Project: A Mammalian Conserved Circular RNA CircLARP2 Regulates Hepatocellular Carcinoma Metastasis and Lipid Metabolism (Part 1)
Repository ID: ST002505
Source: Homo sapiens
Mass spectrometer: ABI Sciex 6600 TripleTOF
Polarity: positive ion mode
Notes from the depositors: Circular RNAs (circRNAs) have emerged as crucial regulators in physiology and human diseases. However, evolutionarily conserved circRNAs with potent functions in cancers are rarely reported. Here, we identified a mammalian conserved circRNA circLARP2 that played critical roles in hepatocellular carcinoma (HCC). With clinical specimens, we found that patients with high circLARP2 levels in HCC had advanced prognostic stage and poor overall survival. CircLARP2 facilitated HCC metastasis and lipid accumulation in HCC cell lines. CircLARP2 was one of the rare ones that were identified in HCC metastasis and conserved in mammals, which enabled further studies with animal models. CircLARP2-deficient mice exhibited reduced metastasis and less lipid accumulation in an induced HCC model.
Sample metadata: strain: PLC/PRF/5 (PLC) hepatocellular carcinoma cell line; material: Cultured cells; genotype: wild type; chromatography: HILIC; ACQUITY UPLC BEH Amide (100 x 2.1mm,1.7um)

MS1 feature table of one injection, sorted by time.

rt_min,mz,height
7.28,267.108,3.1e3
7.28,420.158,3.0e3
7.28,355.073,2.9e3
7.28,367.063,2.8e3
7.28,516.311,2.8e3
7.28,473.194,2.5e3
7.29,248.087,1.2e4
7.29,375.184,8.8e3
7.29,801.440,5.9e3
7.29,444.089,5.6e3
7.29,449.733,4.7e3
7.29,259.113,4.7e3
7.29,336.138,4.4e3
7.29,488.280,4.2e3
7.29,365.135,3.6e3
7.29,516.317,3.4e3
7.29,282.117,3.1e3
7.29,359.153,2.9e3
7.29,292.100,2.8e3
7.29,286.658,2.4e3
7.29,302.132,2.3e3
7.30,232.082,1.5e4
7.30,405.197,9.8e3
7.30,339.140,8.2e3
7.30,258.662,5.2e3
7.30,133.061,4.7e3
7.30,310.112,4.7e3
7.30,290.099,4.1e3
7.30,760.344,4.0e3
7.30,359.156,3.9e3
7.30,385.168,3.9e3
7.30,500.915,3.4e3
7.30,332.072,3.3e3
7.30,231.058,3.0e3
7.30,245.074,2.9e3
7.30,284.077,2.8e3
7.30,567.304,2.3e3
7.31,529.059,9.9e3
7.31,244.091,8.4e3
7.31,203.047,6.0e3
7.31,303.136,4.6e3
7.31,293.100,3.1e3
7.31,328.102,2.7e3
7.31,858.788,2.6e3
7.31,247.094,2.2e3
7.32,249.053,1.8e4
7.32,192.031,5.2e3
7.32,222.095,4.5e3
7.32,467.162,3.5e3
7.32,357.054,3.2e3
7.32,503.183,3.0e3
7.32,574.217,2.3e3
7.34,625.108,1.6e4
7.34,97.028,1.1e4
7.34,610.242,1.0e4
7.34,109.028,7.4e3
7.34,261.035,7.3e3
7.34,811.163,6.2e3
7.34,84.044,5.4e3
7.34,538.147,5.3e3
7.34,292.983,4.6e3
7.34,646.038,4.5e3
7.34,307.031,4.3e3
7.34,389.150,4.0e3
7.34,572.064,4.0e3
7.34,826.031,3.9e3
7.34,325.040,3.6e3
7.34,300.103,2.8e3
7.35,1012.084,1.2e4
7.35,98.060,1.2e4
7.35,338.338,5.8e3
7.35,150.052,5.1e3
7.35,274.971,3.9e3
7.35,80.049,2.8e3
7.35,227.066,2.8e3
7.35,81.033,2.5e3
7.35,122.060,2.4e3
7.35,203.458,2.4e3
7.36,257.932,5.1e3
7.36,442.959,4.9e3
7.36,140.068,2.4e3
7.36,185.504,2.3e3
7.37,830.988,9.4e3
7.37,127.038,8.9e3
7.37,108.044,8.8e3
7.37,442.963,5.4e3
7.38,203.048,5.9e3
7.38,292.108,3.5e3
7.38,332.143,2.2e3
7.39,232.169,6.2e3
7.39,425.198,3.2e3
7.39,148.061,2.7e3
7.39,852.971,2.7e3
7.40,378.068,1.4e4
7.40,360.060,1.3e4
7.40,245.061,9.4e3
7.40,339.138,8.5e3
7.40,887.808,7.5e3
7.40,500.910,7.1e3
7.40,483.070,5.9e3
